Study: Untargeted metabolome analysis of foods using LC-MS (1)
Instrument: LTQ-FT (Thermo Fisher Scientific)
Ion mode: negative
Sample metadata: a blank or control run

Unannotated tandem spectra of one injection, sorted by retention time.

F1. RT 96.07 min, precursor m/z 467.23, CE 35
448.40	5
449.35	100
450.33	25
451.36	5

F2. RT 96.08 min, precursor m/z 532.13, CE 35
242.92	17
243.92	12
355.15	7
435.45	7
495.69	16
496.34	100
497.31	20
513.85	43
514.54	17
515.53	7

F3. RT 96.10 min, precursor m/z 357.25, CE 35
201.02	4
215.04	4
229.09	4
257.08	5
263.36	5
285.31	4
299.30	5
323.33	7
339.31	100
341.31	18

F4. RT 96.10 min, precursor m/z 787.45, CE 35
454.32	6
455.25	7
456.32	100
457.28	30
725.69	7
748.64	7
749.60	7
750.55	11
751.50	15
769.16	9

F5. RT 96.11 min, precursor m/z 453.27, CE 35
407.35	100
417.32	3
435.05	7

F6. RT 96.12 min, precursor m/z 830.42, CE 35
452.10	55
469.74	67
484.38	62
497.46	100
520.22	70
552.06	81
785.51	71
795.46	80
805.76	57
830.73	89

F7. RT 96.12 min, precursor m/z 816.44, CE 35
471.19	13
659.99	20
660.87	15
735.88	21
748.26	14
770.02	100
779.43	31
780.12	13
797.79	49
798.56	17

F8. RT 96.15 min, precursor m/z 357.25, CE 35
215.15	4
243.11	5
257.20	6
263.26	3
271.22	4
285.30	7
299.36	6
323.36	5
339.28	100
341.33	18

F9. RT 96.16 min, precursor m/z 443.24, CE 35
267.05	11
335.65	11
337.27	20
353.36	56
387.46	100
388.88	43
389.53	23
406.17	21
407.26	25
425.20	93

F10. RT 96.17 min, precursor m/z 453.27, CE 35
407.47	100
434.37	5
435.14	14

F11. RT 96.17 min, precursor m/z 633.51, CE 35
362.92	7
435.43	7
586.87	13
589.25	11
597.21	29
598.49	6
601.38	9
613.46	6
615.18	39
616.35	100

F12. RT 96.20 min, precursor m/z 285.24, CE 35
224.86	4
239.23	3
241.11	12
267.10	100
268.10	17

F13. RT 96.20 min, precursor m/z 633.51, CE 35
271.28	8
398.51	3
579.50	6
586.35	10
587.27	7
589.99	8
595.68	5
597.41	24
615.69	58
616.34	100

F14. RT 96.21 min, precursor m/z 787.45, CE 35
441.35	4
454.38	15
455.35	16
456.26	100
457.31	52
638.22	4
699.81	3
749.57	9
750.75	6
751.54	22

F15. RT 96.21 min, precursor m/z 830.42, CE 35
454.30	86
470.50	38
499.81	38
650.48	34
783.68	37
784.30	44
793.85	100
794.55	49
812.40	99
822.80	57

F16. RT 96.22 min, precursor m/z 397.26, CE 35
325.36	20
337.41	19
339.43	19
343.38	55
351.48	10
353.36	34
355.19	12
361.25	33
379.16	100
380.06	10

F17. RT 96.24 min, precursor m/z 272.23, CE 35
200.18	18
212.25	56
215.10	20
226.21	19
227.28	24
228.11	63
254.17	100
255.16	31
256.17	25
257.86	22

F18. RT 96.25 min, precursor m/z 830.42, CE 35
454.54	39
495.44	24
499.99	29
574.21	24
577.81	24
628.69	44
784.28	55
792.67	53
794.41	100
812.28	41

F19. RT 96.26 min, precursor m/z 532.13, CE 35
243.97	11
257.89	11
285.11	7
436.40	7
494.46	6
495.43	9
496.34	100
497.45	9
514.05	28
515.13	8

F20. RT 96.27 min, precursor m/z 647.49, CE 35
287.16	23
345.22	28
535.64	23
541.46	16
574.64	33
601.36	20
603.58	15
611.09	44
611.88	30
629.03	100

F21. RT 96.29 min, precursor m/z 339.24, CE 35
129.00	3
183.04	12
183.92	4
245.32	3
271.32	29
295.01	6
321.24	100
322.05	6
323.47	12

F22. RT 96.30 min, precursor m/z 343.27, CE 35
299.15	4
311.36	9
325.30	100
327.29	9

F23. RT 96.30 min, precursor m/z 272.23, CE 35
178.13	10
200.10	13
210.92	17
212.27	15
218.44	6
225.99	50
228.08	31
228.99	34
244.91	7
254.28	100

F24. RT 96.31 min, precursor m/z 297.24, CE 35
182.96	11
197.18	6
225.25	8
237.28	3
253.31	100
261.96	18
279.21	74

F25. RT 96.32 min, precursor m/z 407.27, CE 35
389.40	100

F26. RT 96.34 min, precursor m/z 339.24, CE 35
183.03	13
245.20	6
271.33	33
295.22	6
311.34	4
321.25	100
323.33	15
339.23	4

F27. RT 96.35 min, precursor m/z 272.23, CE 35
209.93	57
212.15	29
216.08	25
226.19	80
228.00	100
229.13	85
242.81	27
244.00	33
254.48	93
255.21	52

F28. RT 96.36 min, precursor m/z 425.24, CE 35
160.37	11
353.40	17
371.40	19
379.31	64
380.45	12
381.34	21
388.79	29
389.72	36
407.16	100
408.61	12

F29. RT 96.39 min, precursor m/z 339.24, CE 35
182.98	8
271.28	26
285.11	3
295.16	7
311.09	5
321.23	100
322.01	5
323.26	11

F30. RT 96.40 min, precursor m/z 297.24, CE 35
182.95	13
197.05	3
225.33	10
253.34	100
261.94	30
269.05	3
278.58	6
279.25	48

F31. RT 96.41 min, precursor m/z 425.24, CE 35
212.02	9
363.41	14
367.08	9
370.97	9
379.00	33
381.45	26
389.13	16
396.98	14
407.22	100
408.01	40

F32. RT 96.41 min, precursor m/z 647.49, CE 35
380.58	15
383.14	12
401.00	12
593.60	30
601.29	53
604.62	16
611.43	29
617.72	19
629.16	100
647.18	34

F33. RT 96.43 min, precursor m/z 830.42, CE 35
454.58	13
495.24	17
500.13	29
573.98	21
668.59	13
784.49	21
791.50	13
793.12	20
794.22	100
811.70	43

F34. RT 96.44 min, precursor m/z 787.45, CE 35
454.31	11
456.10	100
457.28	20
748.53	3
750.59	4
751.50	4

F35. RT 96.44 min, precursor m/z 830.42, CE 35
455.10	15
497.14	24
605.23	19
770.57	16
785.63	17
786.43	100
795.31	50
796.32	33
813.62	40
814.32	18

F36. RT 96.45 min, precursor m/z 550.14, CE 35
201.79	17
219.81	66
373.67	4
454.25	100
503.64	5
505.33	8
506.22	7
507.16	5
514.33	33
532.05	18

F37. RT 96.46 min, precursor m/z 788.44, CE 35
456.10	100
457.23	67
458.22	68
736.73	6
742.53	36
749.52	5
750.65	15
751.65	16
752.67	7
770.33	7

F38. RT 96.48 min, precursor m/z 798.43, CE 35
355.21	6
450.14	6
454.36	69
468.14	100
596.39	11
751.62	39
752.50	26
761.80	5
762.41	27
779.96	16

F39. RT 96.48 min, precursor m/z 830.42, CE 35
454.36	34
496.29	56
500.19	41
502.16	35
517.45	37
780.47	57
794.30	70
795.97	100
796.60	50
814.08	79

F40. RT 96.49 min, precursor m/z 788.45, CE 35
456.14	100
457.22	85
458.22	56
682.08	9
742.42	31
749.69	10
750.57	9
751.64	23
752.60	7
770.47	9

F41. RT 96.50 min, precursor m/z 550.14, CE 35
201.90	18
219.84	92
453.10	8
454.34	100
505.36	26
506.67	9
514.34	32
531.42	32
532.27	24
534.25	11

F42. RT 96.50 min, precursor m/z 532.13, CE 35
242.82	13
243.88	16
257.98	9
285.01	13
467.26	9
487.37	9
496.16	100
497.17	23
513.35	14
514.26	31

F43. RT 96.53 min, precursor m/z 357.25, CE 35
229.21	5
257.26	5
285.28	6
287.28	3
297.30	3
315.26	6
323.27	8
339.27	100
341.29	24

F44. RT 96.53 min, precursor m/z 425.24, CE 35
295.51	20
320.38	21
329.55	17
350.78	19
353.33	27
357.08	14
363.09	17
367.31	16
381.21	30
407.27	100

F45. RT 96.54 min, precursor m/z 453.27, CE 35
407.37	100
435.13	10

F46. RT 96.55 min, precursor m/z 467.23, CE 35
423.32	3
449.30	100
450.29	24
451.41	4

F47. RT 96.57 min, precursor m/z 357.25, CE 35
186.97	4
229.18	4
243.34	5
255.32	4
285.36	5
297.33	4
299.30	5
323.40	5
339.29	100
341.34	25

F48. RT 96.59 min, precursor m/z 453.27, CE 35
200.87	9
407.40	100
409.24	4
418.20	4
435.22	11
439.39	3

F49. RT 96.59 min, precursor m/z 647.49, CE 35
399.10	25
413.30	33
461.50	25
571.42	30
593.54	26
604.97	30
609.48	26
611.24	26
629.29	100
630.37	56

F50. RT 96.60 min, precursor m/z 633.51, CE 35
257.19	3
517.50	6
548.32	6
558.33	5
586.79	8
589.72	5
597.37	11
615.66	81
616.41	100
624.40	14

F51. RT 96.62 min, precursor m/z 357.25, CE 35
215.24	5
229.24	5
243.23	5
263.29	5
271.24	7
297.19	6
299.28	5
323.20	7
339.29	100
341.31	23

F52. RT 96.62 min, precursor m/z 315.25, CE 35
225.21	3
253.33	50
271.12	4
297.23	100
299.56	5

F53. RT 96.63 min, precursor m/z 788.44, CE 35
454.28	8
456.29	71
457.30	100
458.28	67
741.51	5
742.54	7
749.86	19
750.76	7
752.83	6
770.61	7

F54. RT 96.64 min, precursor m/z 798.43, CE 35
454.08	62
467.53	9
468.17	100
498.44	7
514.56	7
641.45	6
751.38	22
752.52	20
762.35	29
780.45	7

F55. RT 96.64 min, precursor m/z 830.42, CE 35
495.19	54
500.10	34
581.33	29
616.41	25
687.63	29
745.03	42
784.32	32
785.34	88
794.32	100
795.39	71

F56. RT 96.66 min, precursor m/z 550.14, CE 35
201.87	9
219.80	77
454.19	100
503.36	5
505.25	13
506.27	10
514.22	23
531.61	9
532.55	7
535.29	4

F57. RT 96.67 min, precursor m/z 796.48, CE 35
432.19	7
454.17	98
466.17	11
468.23	100
499.23	8
744.32	9
751.62	93
752.69	30
762.49	59
780.91	6

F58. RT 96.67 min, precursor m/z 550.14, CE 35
219.82	40
221.89	95
455.29	27
456.25	100
462.38	21
506.34	33
507.24	32
514.14	21
533.31	18
537.41	16

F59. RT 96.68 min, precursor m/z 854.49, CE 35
478.32	16
479.26	9
524.37	36
554.26	17
758.30	10
808.53	100
809.52	86
810.39	9
816.56	11
836.54	15

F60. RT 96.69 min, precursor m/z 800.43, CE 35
454.24	46
456.30	56
468.25	29
469.22	56
470.32	100
753.84	14
754.66	13
761.92	14
763.16	24
764.45	44

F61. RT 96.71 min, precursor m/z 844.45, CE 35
496.39	8
514.28	100
631.98	5
682.66	5
748.39	43
803.44	5
806.22	4
808.36	17
809.15	4
826.49	8

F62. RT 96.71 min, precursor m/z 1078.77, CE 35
748.78	29
749.64	56
750.66	100
766.28	7
815.78	4
1062.58	4

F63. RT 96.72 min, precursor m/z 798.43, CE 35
433.12	22
455.33	73
456.27	87
468.17	49
469.33	73
470.23	100
762.56	34
763.62	22
764.57	44
781.82	30

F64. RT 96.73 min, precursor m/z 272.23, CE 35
226.17	100
227.23	16
227.94	68
228.96	41
245.09	16
252.62	44
254.27	66
254.98	13
257.00	25
267.85	18

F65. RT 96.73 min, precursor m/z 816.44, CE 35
458.30	54
484.32	62
486.31	43
511.35	40
650.64	58
770.27	90
775.78	41
792.66	70
797.75	100
807.34	39

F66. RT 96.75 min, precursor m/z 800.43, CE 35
454.41	37
455.30	42
456.29	84
468.33	70
469.12	36
470.24	100
500.71	26
753.73	53
763.55	32
764.45	39

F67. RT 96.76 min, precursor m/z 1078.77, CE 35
580.53	5
748.77	50
749.69	74
750.64	100
975.37	6
1034.63	8
1045.76	6

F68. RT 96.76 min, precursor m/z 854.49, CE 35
524.36	14
525.27	8
554.48	10
555.25	20
556.29	8
740.65	8
759.50	15
808.52	30
809.54	100
837.36	9

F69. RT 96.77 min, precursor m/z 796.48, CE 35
454.27	87
455.34	20
468.23	100
469.28	21
752.58	24
753.42	7
762.50	21
763.41	13
781.09	12
789.76	6

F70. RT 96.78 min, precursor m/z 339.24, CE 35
170.17	3
183.05	20
184.02	7
271.32	47
311.50	3
321.27	100
323.29	13
339.37	3

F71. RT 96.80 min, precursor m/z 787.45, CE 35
454.14	7
455.21	16
456.24	100
457.17	36
748.54	8
749.58	6
750.55	8
751.46	11
769.56	6

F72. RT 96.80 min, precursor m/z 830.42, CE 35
454.22	51
495.33	33
499.89	40
664.66	35
791.67	60
792.74	42
793.78	42
794.54	100
811.44	57
812.54	47

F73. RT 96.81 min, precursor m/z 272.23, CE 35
178.49	10
204.16	8
212.48	7
226.35	45
227.86	49
229.10	13
235.47	13
236.11	10
252.01	18
254.10	100

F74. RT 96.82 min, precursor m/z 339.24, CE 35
183.04	11
271.31	22
295.12	10
303.22	5
311.40	5
321.23	100
322.14	7
323.30	8

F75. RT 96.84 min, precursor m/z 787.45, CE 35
454.28	8
455.39	17
456.23	100
457.21	40
748.55	6
749.55	4
750.48	5
751.66	11

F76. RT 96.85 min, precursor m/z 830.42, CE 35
454.25	51
495.39	26
500.21	38
715.77	31
791.65	100
792.70	38
793.87	64
794.60	71
811.67	62
812.66	46

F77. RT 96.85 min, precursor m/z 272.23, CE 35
226.17	30
227.97	81
228.88	12
236.03	25
241.15	17
252.57	16
253.87	100
255.08	51
257.07	20
271.88	21

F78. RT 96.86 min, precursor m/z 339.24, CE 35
183.08	11
271.31	30
295.27	7
303.26	4
311.28	4
321.26	100
323.32	11

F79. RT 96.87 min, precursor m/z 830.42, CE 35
454.26	29
456.33	33
501.67	34
692.44	25
786.58	51
794.24	52
795.40	50
796.27	100
809.08	33
814.39	79

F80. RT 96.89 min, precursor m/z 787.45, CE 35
441.16	4
454.23	9
455.48	17
456.31	100
457.24	31
748.49	7
749.64	5
750.56	8
751.44	7

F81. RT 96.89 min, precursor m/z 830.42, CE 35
500.25	17
530.15	14
629.46	18
776.24	14
791.50	15
792.72	33
793.98	100
803.20	21
807.10	25
811.50	20

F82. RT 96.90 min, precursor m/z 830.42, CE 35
495.35	17
785.78	29
786.53	100
791.73	14
793.80	29
795.14	39
796.45	26
808.84	16
813.60	14
814.60	16

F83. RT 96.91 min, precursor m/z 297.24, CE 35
183.06	12
225.21	11
253.29	100
261.93	10
279.19	70
279.81	5

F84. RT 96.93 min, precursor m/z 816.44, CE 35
457.32	45
458.42	80
470.20	54
743.24	56
752.55	53
770.52	55
774.80	40
780.39	66
798.29	100
799.27	92

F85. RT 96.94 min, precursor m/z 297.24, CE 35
182.98	5
225.25	5
253.26	100
261.96	11
279.24	65

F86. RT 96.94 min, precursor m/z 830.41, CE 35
456.14	92
496.20	64
502.39	60
511.69	29
771.69	29
786.53	100
795.44	75
796.47	50
813.64	30
814.65	71

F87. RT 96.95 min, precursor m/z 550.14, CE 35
203.86	15
219.88	31
221.78	75
273.09	12
455.09	52
456.26	100
506.36	14
507.21	74
508.33	22
533.87	22

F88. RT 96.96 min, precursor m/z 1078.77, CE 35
664.47	10
714.86	3
749.00	47
749.67	57
750.63	100
913.87	7
991.99	4
1022.86	3
1036.46	6

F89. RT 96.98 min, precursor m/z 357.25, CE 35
229.15	5
243.17	7
257.17	5
271.37	5
285.25	7
297.25	4
299.21	6
323.28	8
339.27	100
341.34	17

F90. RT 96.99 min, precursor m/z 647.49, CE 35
274.18	22
435.83	20
464.96	84
534.48	29
593.59	92
601.41	100
628.92	94
629.56	91
630.41	23
647.42	41

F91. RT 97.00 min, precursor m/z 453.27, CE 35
200.89	7
407.36	100
409.44	4
435.09	9

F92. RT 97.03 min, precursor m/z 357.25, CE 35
201.07	4
229.24	8
243.23	8
257.20	5
269.07	3
271.29	9
285.18	6
323.28	9
339.25	100
341.34	14

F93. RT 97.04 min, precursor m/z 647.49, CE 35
270.78	41
379.06	17
542.60	20
583.06	16
592.66	15
601.33	30
604.85	15
612.26	40
629.31	100
630.07	62

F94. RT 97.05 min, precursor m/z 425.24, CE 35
171.06	10
340.53	13
353.44	17
379.27	26
381.29	37
382.21	14
389.37	23
397.01	17
407.34	100
407.97	10

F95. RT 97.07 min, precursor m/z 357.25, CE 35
184.98	4
229.02	4
243.08	6
257.15	8
263.21	5
271.26	5
285.23	6
323.42	8
339.30	100
341.34	26

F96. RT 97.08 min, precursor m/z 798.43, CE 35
453.57	15
454.19	63
468.26	100
499.43	12
751.58	36
752.52	17
760.82	6
761.61	6
762.58	12
790.30	12

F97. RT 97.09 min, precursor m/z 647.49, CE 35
375.23	35
573.88	43
579.02	74
583.39	49
589.41	30
593.38	75
601.56	82
603.34	48
628.93	100
629.72	32

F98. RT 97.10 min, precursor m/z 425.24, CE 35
281.06	8
335.51	20
353.29	14
363.13	6
375.27	6
376.62	6
379.35	11
389.21	10
407.26	100
408.52	9

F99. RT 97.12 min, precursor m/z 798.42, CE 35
406.56	7
432.50	9
454.24	86
468.34	100
499.41	6
751.65	32
752.65	10
757.76	7
762.54	23
780.24	16

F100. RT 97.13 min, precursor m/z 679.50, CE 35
271.29	100
380.12	13
605.20	14
606.32	17
618.96	19
621.28	13
633.51	21
643.41	32
661.04	20
661.77	30

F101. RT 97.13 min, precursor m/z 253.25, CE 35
192.82	8
197.27	12
209.17	34
210.01	8
211.05	18
214.92	22
216.99	19
225.36	100
235.08	100
237.27	72

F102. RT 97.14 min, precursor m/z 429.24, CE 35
263.44	31
339.36	32
341.45	79
357.22	35
367.06	53
367.82	44
383.54	38
393.00	29
410.65	70
411.46	100

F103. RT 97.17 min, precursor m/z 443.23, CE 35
335.26	26
353.26	21
355.45	17
387.37	100
388.35	13
389.38	20
396.81	17
398.41	15
415.42	13
425.22	43

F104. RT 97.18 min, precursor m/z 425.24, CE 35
356.83	11
363.34	14
367.37	11
369.28	23
379.22	17
381.07	24
389.33	10
393.20	14
407.33	100
410.18	9

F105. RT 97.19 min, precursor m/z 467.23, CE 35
448.71	14
449.36	100
450.36	32
451.32	5

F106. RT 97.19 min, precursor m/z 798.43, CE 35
243.01	8
319.12	9
355.30	10
454.25	99
468.26	100
667.91	8
710.11	9
752.35	24
762.42	48
780.47	20

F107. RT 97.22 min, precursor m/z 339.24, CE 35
183.01	11
271.25	35
295.29	5
311.32	4
321.26	100
323.37	8

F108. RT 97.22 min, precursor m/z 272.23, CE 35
78.83	23
85.03	36
115.97	44
210.15	37
226.25	25
228.00	100
236.03	66
240.23	40
254.09	87
257.16	34

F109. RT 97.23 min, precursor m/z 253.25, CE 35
98.71	20
181.01	9
185.13	10
197.11	21
209.09	37
225.24	87
235.15	66
237.21	100
237.95	15
249.16	12

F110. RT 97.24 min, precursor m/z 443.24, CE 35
259.34	13
353.41	60
380.58	12
387.33	100
388.38	35
389.33	24
390.39	19
399.33	14
407.31	17
425.32	37

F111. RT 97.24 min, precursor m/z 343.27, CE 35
285.30	5
311.36	6
325.26	100
327.14	10

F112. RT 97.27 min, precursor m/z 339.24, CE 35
183.11	12
271.32	23
277.10	4
295.23	5
311.36	5
321.22	100
322.08	5
323.32	9

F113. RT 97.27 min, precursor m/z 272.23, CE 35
167.83	7
181.12	7
182.24	7
210.05	9
213.12	23
226.33	100
227.93	33
243.84	11
254.24	40
257.12	19

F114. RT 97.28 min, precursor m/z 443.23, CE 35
337.37	13
349.42	13
353.29	42
355.44	19
387.51	100
389.39	29
399.42	18
415.27	12
424.27	15
425.37	39

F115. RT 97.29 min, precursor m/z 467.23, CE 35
449.32	100
450.36	33
451.32	4

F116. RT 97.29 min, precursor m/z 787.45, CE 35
454.39	7
455.35	9
456.21	100
457.31	25
520.00	4
741.50	3
748.32	4
749.58	8
751.44	13
769.65	5

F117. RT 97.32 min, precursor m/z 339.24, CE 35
182.97	12
271.28	22
295.06	8
311.37	5
321.31	100
323.27	12

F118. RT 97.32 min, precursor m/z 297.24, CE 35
182.96	7
213.22	3
225.31	8
253.26	100
255.00	4
261.93	12
279.24	78
